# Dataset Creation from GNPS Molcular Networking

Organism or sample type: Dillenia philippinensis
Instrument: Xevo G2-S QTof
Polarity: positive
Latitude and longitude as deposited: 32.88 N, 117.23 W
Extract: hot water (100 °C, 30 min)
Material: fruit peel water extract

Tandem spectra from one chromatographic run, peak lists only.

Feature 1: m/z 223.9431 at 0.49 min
68.987=27.9
80.968=20.8
82.981=47.2
83.985=17.5
84.961=22.3
99.972=14.9
108.965=100.0
109.965=24.2
110.958=25.7
138.978=13.0

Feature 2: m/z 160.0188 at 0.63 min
77.036=78.4
89.037=60.7
90.042=16.3
103.052=25.0
104.047=28.2
115.049=100.0
116.052=15.5
117.055=46.3
130.064=50.3
133.051=16.9

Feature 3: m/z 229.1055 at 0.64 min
68.048=3.4
70.063=100.0
71.065=3.2
96.079=20.0
142.083=12.4

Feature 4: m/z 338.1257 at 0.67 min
70.063=82.7
85.025=27.1
96.045=10.3
97.026=29.6
113.069=100.0
114.053=15.3
116.070=7.3
127.037=8.8
144.063=10.9
159.071=20.2

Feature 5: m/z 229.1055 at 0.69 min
56.964=10.5
70.063=100.0
96.081=32.0
97.082=9.5
111.014=9.5
112.036=11.9
114.090=11.2
141.063=21.1
142.083=20.8
154.071=10.2

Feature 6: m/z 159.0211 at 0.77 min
68.048=11.4
70.063=100.0
77.036=24.1
86.059=6.5
89.037=9.0
90.048=6.7
115.056=9.4
117.057=11.4
130.064=9.1
131.072=6.3

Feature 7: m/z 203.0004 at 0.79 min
77.031=30.8
91.053=56.2
103.054=36.2
115.056=77.3
116.054=53.0
117.064=49.7
128.049=43.2
130.066=100.0
142.066=37.8
143.070=56.2

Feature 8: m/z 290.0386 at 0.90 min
85.025=6.4
91.998=10.6
97.028=12.5
98.973=100.0
101.006=29.8
110.010=9.6
110.973=88.5
124.990=7.8
158.996=8.8
171.000=9.1

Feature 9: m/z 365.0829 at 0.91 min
110.975=22.1
121.987=42.7
128.991=23.2
139.048=17.7
139.998=90.8
145.012=19.1
168.001=49.3
185.040=17.3
186.007=100.0
203.051=59.6

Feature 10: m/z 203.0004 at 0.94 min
77.036=15.2
91.062=13.8
98.977=19.5
100.961=10.9
103.056=16.2
104.961=11.9
128.058=14.8
129.067=15.2
130.064=100.0
131.977=11.4

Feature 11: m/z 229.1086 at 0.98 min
68.052=5.0
70.063=100.0
96.083=19.7
98.061=4.3
114.094=5.0
142.083=24.3
143.068=4.5
170.065=5.9
171.067=4.8
184.073=4.8

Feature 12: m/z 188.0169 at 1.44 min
89.037=16.7
91.055=85.0
93.055=14.0
106.903=12.9
115.053=100.0
116.059=18.1
117.057=38.1
118.064=29.6
142.064=16.5
143.072=25.7

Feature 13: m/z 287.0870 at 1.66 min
84.043=5.3
86.062=8.3
88.038=57.7
112.073=21.0
114.055=12.2
130.050=43.8
140.073=10.0
142.046=13.5
186.077=100.0
187.083=7.7

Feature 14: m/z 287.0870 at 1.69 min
70.062=4.6
86.062=7.5
88.036=52.3
112.075=21.0
114.053=13.2
130.050=37.4
140.076=9.2
142.049=13.3
186.077=100.0
187.083=5.7

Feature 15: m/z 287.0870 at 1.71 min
70.063=3.5
86.059=6.3
88.038=48.0
112.075=19.2
114.057=10.6
130.050=41.3
140.071=9.3
142.051=9.8
186.077=100.0
187.083=4.1

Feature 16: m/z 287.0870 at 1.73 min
70.067=3.3
86.059=6.3
88.038=42.4
112.075=19.1
114.055=9.6
130.045=31.0
140.071=8.6
142.049=9.0
186.077=100.0
187.083=5.1

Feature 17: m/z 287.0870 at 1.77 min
70.060=8.1
86.064=8.5
88.038=48.9
112.073=16.2
114.059=13.7
130.050=38.9
140.073=16.3
142.049=15.6
186.074=100.0
187.083=10.4

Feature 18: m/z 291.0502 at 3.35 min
77.038=5.9
91.055=10.4
111.044=7.0
115.056=7.9
119.044=12.0
123.042=100.0
139.036=45.1
143.048=5.4
147.045=11.6
161.062=6.8

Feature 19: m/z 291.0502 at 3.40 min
77.036=7.2
91.053=8.4
111.042=8.7
115.056=7.2
119.047=9.7
123.042=100.0
139.036=52.8
143.050=5.8
147.045=11.9
161.059=5.6

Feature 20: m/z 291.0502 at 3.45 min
91.055=21.3
93.031=12.1
111.046=10.4
119.049=18.8
123.042=100.0
124.045=8.7
139.036=55.4
143.050=11.0
147.050=18.8
161.062=13.1

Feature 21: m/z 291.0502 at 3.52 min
77.040=5.8
91.055=13.2
111.042=7.9
115.053=7.3
119.049=9.9
123.042=100.0
139.036=54.5
143.050=5.3
147.045=15.0
161.057=6.1

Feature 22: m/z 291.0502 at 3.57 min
77.040=5.6
91.055=12.4
111.042=9.1
115.056=6.4
119.049=12.1
123.042=100.0
139.036=51.2
143.048=4.6
147.045=12.2
161.057=4.3

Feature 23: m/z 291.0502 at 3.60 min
77.036=7.2
91.055=14.0
111.042=11.3
115.056=9.8
119.047=14.0
123.042=100.0
124.047=5.9
139.041=54.1
147.045=18.5
161.062=5.4

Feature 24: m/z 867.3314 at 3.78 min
127.039=100.0
139.041=75.9
163.041=78.7
245.044=64.9
247.060=99.6
271.061=70.7
275.057=61.6
287.059=40.1
289.073=50.6
409.095=56.5

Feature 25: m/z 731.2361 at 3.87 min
123.042=60.5
127.039=100.0
139.036=62.8
153.019=16.4
163.036=36.8
247.063=32.0
271.061=37.1
275.057=23.1
287.059=74.3
409.095=18.4

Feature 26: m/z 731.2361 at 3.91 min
123.042=58.0
127.037=100.0
139.036=50.8
163.036=36.9
247.060=31.9
257.042=13.2
271.061=33.9
275.057=24.1
287.055=75.2
409.091=22.4

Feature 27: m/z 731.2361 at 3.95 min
123.042=58.1
127.037=100.0
139.036=52.6
163.036=41.7
233.043=14.3
247.060=35.3
271.061=33.5
275.054=27.1
287.055=79.4
409.091=23.5

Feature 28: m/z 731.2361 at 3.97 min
123.042=58.3
127.037=100.0
139.036=51.8
163.036=39.5
233.043=13.2
247.060=32.9
271.061=30.4
275.054=24.9
287.055=76.6
409.091=22.8

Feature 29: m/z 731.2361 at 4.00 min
123.042=60.3
127.039=100.0
139.036=56.5
163.036=43.0
247.060=36.8
259.060=14.2
271.061=30.0
275.057=32.9
287.055=72.9
409.087=24.4

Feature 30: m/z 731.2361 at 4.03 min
123.042=58.3
127.039=100.0
139.041=68.4
151.036=21.3
163.041=43.4
247.060=33.3
271.061=36.3
275.057=26.4
287.059=72.0
409.095=29.1

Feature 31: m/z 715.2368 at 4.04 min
123.042=56.1
127.039=100.0
139.041=50.5
163.041=39.1
233.047=17.3
247.060=34.1
271.061=27.9
275.057=26.9
287.055=64.5
409.095=16.7

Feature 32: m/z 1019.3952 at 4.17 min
123.042=46.7
127.039=61.5
139.036=39.6
163.039=41.7
247.060=100.0
271.061=59.0
275.057=43.0
289.073=89.0
407.078=55.5
409.091=70.4

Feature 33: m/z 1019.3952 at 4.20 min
123.042=49.0
127.039=57.1
163.041=41.1
247.060=100.0
271.061=40.7
275.057=42.5
287.059=42.4
289.073=80.2
407.078=64.6
409.087=55.1

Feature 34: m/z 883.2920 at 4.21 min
123.042=10.6
151.041=6.7
153.017=100.0
259.063=11.6
271.061=61.3
272.066=5.5
283.062=9.1
287.055=13.9
393.102=10.3
409.095=13.5

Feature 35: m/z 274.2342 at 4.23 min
70.063=100.0
77.036=30.5
88.077=78.9
102.091=32.2
105.035=25.1
106.084=29.1
115.053=14.2
123.047=65.7
124.045=14.4
129.037=13.5

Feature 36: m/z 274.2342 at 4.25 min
68.997=8.9
70.063=90.3
77.036=25.9
88.075=100.0
102.091=43.8
105.035=23.9
106.088=27.1
123.047=83.0
124.050=11.5
147.042=9.5

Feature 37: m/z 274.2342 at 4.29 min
68.994=36.8
70.063=91.9
77.034=41.4
88.077=92.5
102.089=40.2
106.088=25.9
107.055=34.5
123.044=100.0
132.903=21.8
150.916=27.0

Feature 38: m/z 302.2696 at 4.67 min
70.063=100.0
88.077=99.8
102.089=32.3
106.088=30.6
137.027=16.5
145.027=14.6
153.022=35.9
173.056=17.0
201.056=14.8
229.053=36.4

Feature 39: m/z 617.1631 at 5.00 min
147.040=8.8
308.026=44.0
309.040=31.1
310.044=3.1
331.080=100.0
332.089=6.1
333.086=3.6

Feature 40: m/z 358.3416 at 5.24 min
70.063=64.3
71.086=5.8
85.101=7.2
88.075=100.0
102.091=37.1
106.084=32.3
151.049=6.3
216.208=5.8
218.964=6.3
340.366=23.2

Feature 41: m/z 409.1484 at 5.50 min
86.093=56.6
91.051=81.1
148.071=81.1
159.079=54.7
222.972=54.7
240.854=52.8
289.100=100.0
309.022=66.0
325.006=67.9
326.017=66.0

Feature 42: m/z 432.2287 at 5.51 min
69.034=3.7
77.038=3.3
83.045=4.7
85.025=3.9
91.051=5.9
93.071=15.2
105.068=100.0
106.069=5.9
121.067=21.6
122.068=4.9

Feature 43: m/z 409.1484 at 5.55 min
129.992=97.1
131.053=88.6
144.980=74.3
153.027=100.0
271.951=80.0
279.035=88.6
289.104=82.8
298.821=91.4
325.002=94.3
327.160=85.7

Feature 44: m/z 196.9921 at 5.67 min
68.995=20.1
72.938=15.9
77.036=100.0
78.047=15.2
81.028=16.2
95.013=16.6
108.019=15.8
109.027=19.0
121.026=17.2
123.044=17.9

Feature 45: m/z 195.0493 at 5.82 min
65.036=7.3
77.036=100.0
78.042=3.2
93.031=26.8
95.049=17.5
121.026=30.0

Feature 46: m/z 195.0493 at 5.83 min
65.038=7.1
77.036=100.0
93.029=23.7
95.047=15.6
121.026=26.7

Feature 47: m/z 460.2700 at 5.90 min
69.034=9.6
83.050=5.5
91.058=7.3
107.087=18.5
108.087=5.7
119.085=100.0
120.087=9.9
133.063=5.2
135.079=21.2
136.085=5.3

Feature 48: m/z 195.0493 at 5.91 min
65.034=17.5
71.951=92.9
72.933=37.0
77.040=100.0
78.042=14.2
93.029=32.7
95.053=32.2
121.026=52.6
165.067=33.2
168.099=18.5

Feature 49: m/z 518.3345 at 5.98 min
86.093=19.1
104.106=6.1
124.997=13.4
184.070=100.0

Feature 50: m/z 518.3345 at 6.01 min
86.095=17.6
104.102=20.5
124.997=18.6
184.073=100.0

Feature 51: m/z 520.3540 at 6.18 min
86.093=15.4
124.999=14.5
184.073=100.0

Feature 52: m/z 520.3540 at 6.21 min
86.095=15.8
104.106=7.2
124.999=13.9
184.073=100.0

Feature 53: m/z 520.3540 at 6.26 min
86.093=15.6
104.104=25.2
124.997=11.6
184.073=100.0

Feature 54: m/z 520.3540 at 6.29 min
86.095=21.3
104.106=24.5
124.999=16.7
166.062=3.2
184.073=100.0
185.079=3.4

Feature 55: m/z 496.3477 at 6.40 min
86.093=21.9
104.106=41.9
124.999=19.8
184.073=100.0
185.079=3.5

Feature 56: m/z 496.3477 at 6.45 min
86.097=17.6
104.106=34.4
124.999=16.9
184.073=100.0

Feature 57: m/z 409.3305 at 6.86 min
81.069=49.4
93.067=40.9
95.083=100.0
105.066=41.6
107.085=95.4
109.099=36.3
119.085=68.6
121.098=79.6
133.099=48.9
177.163=38.1

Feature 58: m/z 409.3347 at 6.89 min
81.069=59.5
93.069=45.7
95.085=94.6
105.070=57.1
107.085=96.0
109.102=64.6
119.085=92.8
121.100=100.0
133.101=54.2
175.148=46.2

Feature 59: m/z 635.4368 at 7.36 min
119.085=12.7
121.103=8.8
147.045=11.1
163.036=100.0
175.151=13.5
177.165=8.2
189.165=20.2
201.166=21.9
203.179=19.8
215.177=15.9

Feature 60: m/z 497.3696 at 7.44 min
95.083=36.5
107.083=24.1
109.099=25.4
119.082=24.1
121.098=27.4
133.099=33.3
135.115=16.6
147.114=21.2
189.162=100.0
235.169=16.5

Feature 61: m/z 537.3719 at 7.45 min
86.095=51.4
104.110=81.1
109.097=58.1
184.078=86.5
256.265=58.1
311.296=100.0
407.354=55.4
449.276=90.6
493.313=91.9
494.309=97.3

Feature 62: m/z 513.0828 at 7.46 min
283.062=81.6
284.064=28.3
295.062=6.0
297.076=8.7
313.071=100.0
314.074=8.7
323.094=15.2
337.071=11.3
367.078=6.8
397.092=16.8

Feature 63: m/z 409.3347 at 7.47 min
81.069=63.2
93.069=43.0
95.083=95.9
105.068=49.2
107.085=92.9
109.102=50.0
119.085=100.0
121.098=77.0
133.099=48.8
147.117=38.9

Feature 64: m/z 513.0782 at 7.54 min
283.055=86.5
284.068=26.3
297.073=7.8
313.071=100.0
314.071=9.8
323.091=15.5
337.071=12.5
367.082=7.4
379.084=8.3
397.088=18.2

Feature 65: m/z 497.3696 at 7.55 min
95.081=39.0
107.085=20.5
109.102=18.5
119.080=24.9
121.098=24.2
133.101=24.7
147.117=17.7
189.162=100.0
203.173=21.0
235.169=15.7

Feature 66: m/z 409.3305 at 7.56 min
81.067=49.6
93.069=54.3
95.081=100.0
105.066=41.7
107.083=80.0
109.099=41.1
119.085=69.0
121.098=86.0
133.101=58.7
147.119=42.5

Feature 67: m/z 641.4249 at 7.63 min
177.048=12.8
187.035=100.0
188.041=9.1
301.000=5.4
303.052=6.6
332.067=5.1
529.476=5.1
597.395=11.8
598.421=5.1
603.004=5.6

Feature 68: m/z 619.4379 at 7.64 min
119.085=6.7
121.100=5.5
147.042=100.0
165.054=12.7
175.148=5.7
177.163=6.1
189.159=14.1
201.166=10.6
203.179=18.9
215.177=7.1

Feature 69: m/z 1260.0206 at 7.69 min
301.252=12.4
562.416=10.7
603.004=20.3
612.598=12.0
641.379=100.0
642.384=33.1
643.422=9.5
949.570=16.9
1223.052=9.5
1252.855=9.1

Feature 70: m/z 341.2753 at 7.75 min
67.055=21.0
71.082=17.3
77.034=18.0
79.050=40.1
81.067=61.8
83.088=16.9
91.057=26.5
93.069=26.8
95.085=100.0
109.102=16.9

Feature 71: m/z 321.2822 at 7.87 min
67.053=48.4
69.067=31.1
79.052=88.7
81.067=100.0
83.082=34.1
91.053=39.8
93.069=73.1
95.081=78.5
107.085=32.1
109.099=28.8

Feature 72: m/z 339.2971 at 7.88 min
67.053=34.4
69.067=76.8
79.053=53.9
81.065=75.5
83.086=39.1
93.069=95.3
95.081=100.0
97.101=35.7
107.087=43.5
121.100=34.1

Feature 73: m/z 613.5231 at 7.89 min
81.067=65.3
95.085=100.0
109.102=55.2
119.085=45.0
121.098=43.8
133.101=47.5
135.117=47.2
145.101=54.5
147.117=48.6
173.134=42.9

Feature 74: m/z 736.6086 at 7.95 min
86.097=6.0
124.997=3.6
184.073=100.0
185.079=12.5

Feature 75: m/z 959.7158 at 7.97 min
85.025=19.6
313.270=27.4
335.259=58.4
336.282=18.4
337.274=100.0
338.281=41.6
339.287=19.2
573.490=23.1
681.348=30.6
683.368=34.9

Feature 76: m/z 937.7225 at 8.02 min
659.359=59.6
681.337=100.0
682.342=36.5
683.347=28.1

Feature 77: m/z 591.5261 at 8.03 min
79.053=38.9
81.067=76.3
93.069=63.1
95.085=100.0
109.097=55.8
121.098=52.1
131.090=32.5
135.110=32.5
261.221=94.0
313.273=80.9

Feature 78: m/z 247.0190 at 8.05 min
77.036=100.0
79.052=23.6
91.055=89.7
92.057=11.8
93.075=18.7
103.050=18.7
105.068=23.3
106.077=9.7
115.056=10.9
129.067=13.3

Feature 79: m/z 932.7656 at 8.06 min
263.239=5.4
313.273=100.0
335.263=3.5
337.274=64.4
575.505=48.0

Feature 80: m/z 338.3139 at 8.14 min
67.053=30.8
69.068=72.7
79.050=64.8
81.067=71.2
83.084=100.0
93.069=82.8
95.085=75.4
97.101=50.9
107.085=46.5
121.103=32.6

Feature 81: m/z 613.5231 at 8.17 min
81.067=84.3
93.069=51.4
95.083=100.0
109.097=52.4
121.098=62.4
133.101=54.4
135.115=57.3
147.117=60.8
159.113=55.9
173.131=52.0

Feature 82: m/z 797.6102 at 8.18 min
184.073=3.6
519.291=100.0
520.294=15.8
521.302=4.3

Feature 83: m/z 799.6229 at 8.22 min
184.070=21.9
519.291=95.1
520.298=27.0
521.307=100.0
522.312=12.6

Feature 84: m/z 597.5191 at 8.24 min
67.053=39.2
79.053=26.4
81.067=100.0
91.051=18.2
93.069=29.4
95.081=80.8
109.099=25.1
119.089=15.6
121.098=15.8
123.119=14.3

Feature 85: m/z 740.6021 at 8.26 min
81.067=10.4
95.083=11.6
109.099=5.0
123.115=4.3
263.232=6.9
306.277=4.2
599.502=100.0
600.505=33.3
601.508=3.7

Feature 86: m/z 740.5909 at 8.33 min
81.069=10.0
95.085=9.7
109.099=5.9
121.098=4.1
123.117=4.0
164.009=4.7
263.239=6.5
599.502=100.0
600.505=29.9
601.518=11.0

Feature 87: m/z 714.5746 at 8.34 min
81.067=8.5
95.083=11.4
109.099=5.7
123.115=3.4
239.237=3.8
575.505=100.0
576.507=14.9

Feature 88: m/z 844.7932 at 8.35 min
245.224=4.4
262.251=31.1
263.239=6.5
280.263=37.3
298.276=12.3
646.602=9.9
647.627=4.7
664.623=100.0
665.621=28.6
682.636=7.2

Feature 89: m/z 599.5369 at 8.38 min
79.055=41.7
81.069=100.0
93.069=33.2
95.085=65.9
97.101=27.5
109.102=27.5
121.107=30.8
133.101=31.5
135.117=28.2
262.251=41.0

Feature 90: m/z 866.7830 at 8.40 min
184.084=48.5
263.269=53.0
283.220=39.4
327.071=51.5
344.986=39.4
617.302=45.5
665.024=100.0
666.064=48.5
667.063=60.6
828.436=56.0

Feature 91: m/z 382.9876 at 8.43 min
137.022=33.1
153.017=40.5
165.017=14.4
228.039=21.8
229.047=55.6
257.042=21.9
274.047=21.9
301.032=95.8
302.041=74.8
303.048=100.0

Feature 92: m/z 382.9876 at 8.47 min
137.022=29.4
153.014=35.7
165.017=11.7
228.045=18.6
229.047=48.1
257.042=19.2
274.047=20.1
301.032=87.6
302.041=69.9
303.048=100.0

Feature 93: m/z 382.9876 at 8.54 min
137.022=25.5
153.017=34.9
165.017=14.1
228.045=15.5
229.050=38.8
257.038=15.6
274.043=17.9
301.028=69.4
302.037=61.1
303.048=100.0

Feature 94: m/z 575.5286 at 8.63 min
67.051=30.2
79.053=19.2
81.067=69.5
83.086=26.0
93.069=22.5
95.085=100.0
97.103=14.0
109.102=43.0
121.103=16.8
123.117=18.0

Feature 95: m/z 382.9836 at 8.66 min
137.020=21.5
153.019=33.6
165.017=12.2
228.042=18.3
229.047=36.0
257.045=19.4
274.043=17.2
301.035=65.7
302.045=56.4
303.048=100.0

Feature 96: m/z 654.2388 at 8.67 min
109.102=19.6
494.154=70.4
495.155=39.4
520.125=100.0
521.139=44.2
522.129=66.7
523.140=29.1
594.169=96.0
595.182=50.0
596.180=52.6

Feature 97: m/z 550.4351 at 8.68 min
81.069=45.1
95.085=88.7
105.068=46.8
107.085=41.9
119.082=67.1
157.101=47.8
298.347=45.5
327.079=100.0
383.142=94.6
439.215=93.7

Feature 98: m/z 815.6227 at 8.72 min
184.073=100.0
185.076=3.1
377.262=4.8

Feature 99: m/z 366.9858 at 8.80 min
121.026=17.0
136.013=8.4
153.019=14.2
213.052=11.8
229.047=12.7
257.045=5.0
258.053=21.7
285.038=100.0
286.044=46.7
287.055=46.5

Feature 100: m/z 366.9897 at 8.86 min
121.026=14.7
136.016=6.5
153.019=11.1
165.017=4.2
213.052=10.9
229.047=10.3
258.050=25.4
285.038=100.0
286.044=48.1
287.052=49.9

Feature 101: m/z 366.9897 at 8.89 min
121.026=13.8
136.013=7.1
153.017=12.5
213.052=10.9
229.047=9.7
257.045=4.7
258.053=26.3
285.038=100.0
286.044=58.4
287.052=57.4

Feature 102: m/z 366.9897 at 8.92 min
121.026=13.4
136.016=7.1
153.019=13.5
165.017=5.1
213.055=12.7
229.047=12.0
258.050=24.6
285.038=100.0
286.044=61.0
287.052=60.8

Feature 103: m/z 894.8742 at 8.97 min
81.067=5.1
95.083=6.0
109.099=3.6
121.098=3.4
261.218=4.5
263.239=5.6
597.485=61.4
598.491=18.8
599.502=100.0
600.505=10.5

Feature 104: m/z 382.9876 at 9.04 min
137.020=13.6
153.014=42.3
165.017=10.8
201.053=9.5
229.047=30.5
257.042=10.8
274.047=3.8
285.041=4.2
303.048=100.0
304.053=8.4

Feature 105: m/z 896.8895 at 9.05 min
81.067=7.1
95.085=7.7
109.099=3.7
121.100=5.0
263.239=7.1
597.480=9.0
598.501=10.0
599.502=100.0
600.505=32.8
601.518=15.4

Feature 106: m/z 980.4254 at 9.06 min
147.062=17.3
207.035=14.5
221.085=61.1
281.048=100.0
282.051=17.0
341.019=35.5
355.069=50.9
356.064=12.9
415.034=11.6
429.086=40.3

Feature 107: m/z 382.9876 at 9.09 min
137.020=14.2
153.017=40.4
165.017=11.5
201.050=7.1
229.047=29.8
257.042=11.7
274.047=3.9
285.041=3.7
303.048=100.0
304.053=8.8

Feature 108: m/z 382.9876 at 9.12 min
121.031=3.7
137.022=12.3
153.017=37.2
165.017=8.7
201.053=8.5
229.047=25.2
257.045=10.0
274.047=3.8
303.048=100.0
304.053=9.2

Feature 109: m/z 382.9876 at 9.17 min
121.026=4.3
137.022=16.3
153.017=35.9
165.017=9.7
201.053=6.9
229.047=25.0
257.042=11.3
285.045=4.5
303.048=100.0
304.053=7.8

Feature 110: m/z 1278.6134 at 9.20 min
221.082=61.2
281.052=56.9
295.101=15.5
341.015=9.8
355.069=100.0
356.068=25.8
357.069=8.9
429.086=50.6
430.086=18.2
503.109=16.0

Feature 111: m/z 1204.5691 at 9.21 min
221.082=82.9
281.048=81.5
282.051=16.1
295.101=16.8
341.019=17.4
355.069=100.0
356.072=27.1
429.086=78.8
430.086=32.3
503.109=15.3

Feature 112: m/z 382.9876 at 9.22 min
137.027=11.6
153.017=38.0
165.017=9.3
201.059=8.4
229.047=24.0
257.048=11.3
274.047=4.8
285.038=4.2
303.048=100.0
304.050=8.5

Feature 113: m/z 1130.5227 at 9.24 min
221.085=69.4
222.087=12.5
281.055=49.5
341.015=20.6
355.069=100.0
356.072=29.2
357.073=14.4
429.086=53.9
430.086=27.6
431.088=13.8

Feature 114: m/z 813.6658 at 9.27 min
534.261=18.3
535.269=100.0
536.273=19.2

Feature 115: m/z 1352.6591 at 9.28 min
221.085=58.3
281.048=45.2
295.101=15.1
355.069=100.0
356.072=21.3
357.069=8.3
429.086=64.0
430.095=18.8
431.088=8.5
503.109=10.2

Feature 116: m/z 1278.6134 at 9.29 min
221.082=60.9
281.052=56.4
282.051=9.4
295.101=14.1
341.019=9.0
355.069=100.0
356.072=23.8
429.094=47.7
430.091=16.0
503.114=12.8

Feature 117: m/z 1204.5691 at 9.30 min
221.082=83.7
281.052=83.5
282.051=21.4
295.105=19.2
341.015=20.4
355.069=100.0
356.072=29.5
429.086=82.4
430.095=40.1
503.109=17.9

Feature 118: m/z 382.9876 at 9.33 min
137.027=13.4
153.017=35.7
165.017=12.3
201.056=9.2
229.047=22.9
257.048=11.2
274.047=4.7
285.038=5.4
303.048=100.0
304.057=11.2
